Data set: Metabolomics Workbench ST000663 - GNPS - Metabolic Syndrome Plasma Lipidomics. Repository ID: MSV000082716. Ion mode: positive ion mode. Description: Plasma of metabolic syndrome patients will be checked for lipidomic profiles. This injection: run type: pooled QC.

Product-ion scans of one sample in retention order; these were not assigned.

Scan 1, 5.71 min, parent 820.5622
main peaks [over 15%]:
184.0729 / 675.4810 / 820.5709
other peaks [up to 15%]:
166.0600 / 222.0880 / 355.0695 / 551.3588 / 564.3645 / 578.3704 / 620.4304 / 663.4520 / 664.4453 / 674.4808 / 676.4993 / 704.4787 / 707.4641 / 719.5433 / 720.4857 / 762.5540 / 774.5589 / 790.5194 / 817.9143

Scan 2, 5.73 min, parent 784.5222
main peaks [over 15%]:
184.0737 / 219.1740
other peaks [up to 15%]:
185.0778 / 313.2793 / 599.5027 / 625.5145 / 728.4492

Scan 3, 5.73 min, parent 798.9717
main peaks [over 15%]:
149.0213 / 184.0726 / 279.1626 / 391.2841
other peaks [up to 15%]:
113.1348 / 167.0377 / 602.5965 / 613.5345 / 740.5356

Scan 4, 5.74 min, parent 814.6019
main peaks [over 15%]:
756.5498 / 814.6000
other peaks [up to 15%]:
184.0727

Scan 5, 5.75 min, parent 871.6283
main peaks [over 15%]:
88.1138 / 756.5472 / 871.6245
other peaks [up to 15%]:
88.0775 / 184.0732 / 219.1780 / 577.5017 / 577.5306 / 611.5444 / 703.5830 / 784.5728 / 811.5209

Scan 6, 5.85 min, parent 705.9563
main peaks [over 15%]:
184.0733 / 185.0764 / 186.0778
other peaks [up to 15%]:
124.9998 / 687.5664 / 703.3169

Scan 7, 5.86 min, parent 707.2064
main peaks [over 15%]:
184.0734 / 185.0763 / 186.0777
other peaks [up to 15%]:
86.0977 / 125.0004 / 187.0807 / 688.5674 / 703.5820 / 704.3010 / 704.5762 / 705.5824

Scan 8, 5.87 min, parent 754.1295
main peaks [over 15%]:
184.0731 / 542.4894 / 666.4811 / 703.5710 / 725.5571
other peaks [up to 15%]:
502.3336 / 599.5118 / 613.9435 / 621.4796 / 704.5756 / 707.5350 / 723.0369 / 727.5541 / 745.4676 / 745.5009 / 745.5477 / 745.5782

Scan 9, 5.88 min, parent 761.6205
main peaks [over 15%]:
184.0736 / 703.5715

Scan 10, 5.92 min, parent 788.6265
main peaks [over 15%]:
184.0727 / 788.6178
other peaks [up to 15%]:
185.0755 / 361.2724 / 502.3267 / 577.5134 / 599.4974 / 603.5300 / 605.5067 / 647.5013 / 729.5037 / 770.6137 / 776.5759 / 777.5775 / 782.5630 / 783.5667

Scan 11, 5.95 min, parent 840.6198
main peaks [over 15%]:
782.5670
other peaks [up to 15%]:
184.0734 / 840.6187

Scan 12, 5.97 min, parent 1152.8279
main peaks [over 15%]:
706.5344 / 744.5508 / 745.5508 / 782.5652 / 783.5684 / 1152.8209
other peaks [up to 15%]:
184.0726 / 703.5734 / 704.5677 / 704.5959 / 705.5721 / 707.5436 / 746.5521 / 784.5609
